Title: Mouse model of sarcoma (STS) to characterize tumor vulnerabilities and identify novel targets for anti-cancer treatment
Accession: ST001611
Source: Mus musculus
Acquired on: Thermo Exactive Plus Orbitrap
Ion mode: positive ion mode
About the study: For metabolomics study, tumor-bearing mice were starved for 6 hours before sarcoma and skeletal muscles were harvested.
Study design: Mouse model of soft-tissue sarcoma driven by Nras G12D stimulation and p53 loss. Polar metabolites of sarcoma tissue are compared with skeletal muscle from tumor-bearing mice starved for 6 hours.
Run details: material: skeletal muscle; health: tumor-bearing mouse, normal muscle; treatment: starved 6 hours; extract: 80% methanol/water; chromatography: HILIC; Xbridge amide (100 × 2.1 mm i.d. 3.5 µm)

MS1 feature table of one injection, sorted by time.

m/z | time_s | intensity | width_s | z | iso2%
796.584 | 359 | 2.3e5 | 56 | - | -
768.589 | 359 | 1.5e5 | 57 | 1 | -
700.528 | 359 | 5.7e4 | 45 | - | -
822.542 | 360 | 2.7e4 | 44 | 1 | -
221.170 | 362 | 7.3e4 | 21 | 2 | -
743.578 | 363 | 5.2e4 | 51 | - | -
274.165 | 363 | 4.4e4 | 27 | - | -
202.970 | 363 | 3.2e4 | 56 | - | -
131.064 | 365 | 3.4e4 | 15 | - | -
701.532 | 365 | 2.4e4 | 42 | - | -
794.605 | 366 | 1.5e5 | 53 | 1 | -
797.588 | 366 | 1.1e5 | 51 | - | -
748.576 | 366 | 4.3e4 | 51 | 1 | -
727.548 | 368 | 3.8e4 | 37 | - | -
137.046 | 372 | 4.1e5 | 24 | - | -
742.575 | 372 | 1.2e5 | 48 | - | -
284.973 | 372 | 7.5e4 | 76 | - | -
268.999 | 372 | 7.0e4 | 41 | - | -
92.733 | 372 | 6.9e4 | 14 | - | -
186.996 | 372 | 4.0e4 | 61 | - | -
160.046 | 372 | 3.9e4 | 59 | - | -
127.123 | 374 | 5.8e4 | 16 | - | -
113.054 | 378 | 5.2e4 | 23 | - | -
718.574 | 378 | 4.5e4 | 56 | - | -
178.134 | 380 | 4.5e4 | 15 | - | -
171.149 | 383 | 4.5e5 | 83 | - | -
84.509 | 383 | 4.8e4 | 12 | - | -
244.093 | 384 | 4.7e5 | 23 | 1 | -
772.585 | 384 | 3.3e5 | 42 | 1 | 15
92.733 | 384 | 1.3e5 | 24 | - | -
726.544 | 384 | 7.8e4 | 44 | - | -
349.082 | 384 | 7.0e4 | 25 | - | -
487.179 | 384 | 5.8e4 | 17 | 1 | -
798.594 | 384 | 3.8e4 | 58 | 1 | -
244.155 | 386 | 1.4e5 | 27 | 1 | -
342.073 | 387 | 1.0e5 | 11 | 1 | -
744.590 | 387 | 8.9e4 | 38 | 1 | -
266.075 | 387 | 7.2e4 | 26 | - | -
188.061 | 387 | 2.8e4 | 10 | - | -
92.731 | 387 | 2.4e4 | 14 | - | -
131.118 | 387 | 2.0e4 | 63 | - | -
282.049 | 387 | 2.0e4 | 27 | - | -
111.092 | 388 | 4.4e5 | 89 | 1 | -
184.064 | 388 | 6.2e4 | 37 | - | -
92.844 | 388 | 5.2e4 | 23 | - | -
84.620 | 388 | 3.3e4 | 10 | - | -
81.618 | 388 | 2.8e4 | 10 | - | -
146.060 | 390 | 2.9e5 | 16 | - | -
794.562 | 390 | 8.6e4 | 43 | - | -
770.602 | 390 | 3.1e4 | 44 | 1 | -
737.579 | 390 | 2.4e4 | 33 | - | -
114.066 | 391 | 4.5e5 | 14 | - | -
811.604 | 391 | 3.2e5 | 52 | 1 | 7
166.079 | 391 | 7.7e4 | 11 | - | -
302.197 | 391 | 7.0e4 | 22 | 1 | -
120.084 | 391 | 6.8e4 | 20 | - | -
103.050 | 391 | 5.6e4 | 23 | - | -
232.166 | 391 | 3.7e4 | 4 | - | -
745.623 | 391 | 3.4e4 | 23 | - | -
235.093 | 391 | 3.3e4 | 21 | - | -
760.641 | 391 | 3.1e4 | 8 | - | -
155.974 | 391 | 2.6e4 | 101 | - | -
264.055 | 391 | 2.1e4 | 13 | - | -
705.585 | 391 | 2.0e4 | 18 | - | -
114.091 | 392 | 3.2e5 | 147 | - | -
168.094 | 392 | 4.5e4 | 21 | - | -
170.060 | 392 | 3.8e4 | 18 | - | -
256.097 | 394 | 6.8e4 | 20 | 1 | -
102.046 | 394 | 2.8e4 | 14 | - | -
79.054 | 394 | 2.3e4 | 24 | - | -
131.049 | 395 | 1.6e5 | 23 | - | -
116.118 | 395 | 6.1e4 | 11 | - | -
121.078 | 395 | 4.2e4 | 22 | - | -
147.064 | 395 | 3.3e4 | 26 | - | -
118.065 | 396 | 1.8e5 | 23 | 1 | 22
84.509 | 396 | 1.2e5 | 25 | - | -
159.092 | 396 | 1.0e5 | 21 | - | -
144.081 | 396 | 9.7e4 | 20 | 1 | -
254.136 | 396 | 8.8e4 | 17 | - | -
167.084 | 396 | 5.2e4 | 20 | - | -
768.552 | 396 | 4.3e4 | 23 | 1 | -
249.061 | 396 | 2.6e4 | 23 | - | -
788.609 | 396 | 2.6e4 | 21 | - | -
524.372 | 396 | 2.6e4 | 9 | - | -
185.140 | 396 | 2.4e4 | 12 | - | -
208.170 | 396 | 2.4e4 | 20 | - | -
206.095 | 396 | 2.3e4 | 20 | - | -
400.172 | 396 | 2.1e4 | 5 | - | -
154.045 | 396 | 2.1e4 | 70 | - | -
107.049 | 397 | 8.4e4 | 21 | - | -
814.536 | 397 | 4.5e4 | 12 | 1 | -
462.343 | 397 | 4.2e4 | 11 | - | -
133.099 | 399 | 3.0e5 | 6 | - | -
149.060 | 399 | 1.5e5 | 24 | - | -
91.054 | 399 | 1.2e5 | 27 | - | -
85.029 | 399 | 1.1e5 | 9 | - | -
120.076 | 399 | 8.2e4 | 19 | - | -
179.045 | 399 | 2.3e4 | 12 | - | -
238.094 | 399 | 2.2e4 | 79 | - | -
227.079 | 400 | 3.4e5 | 12 | 1 | -
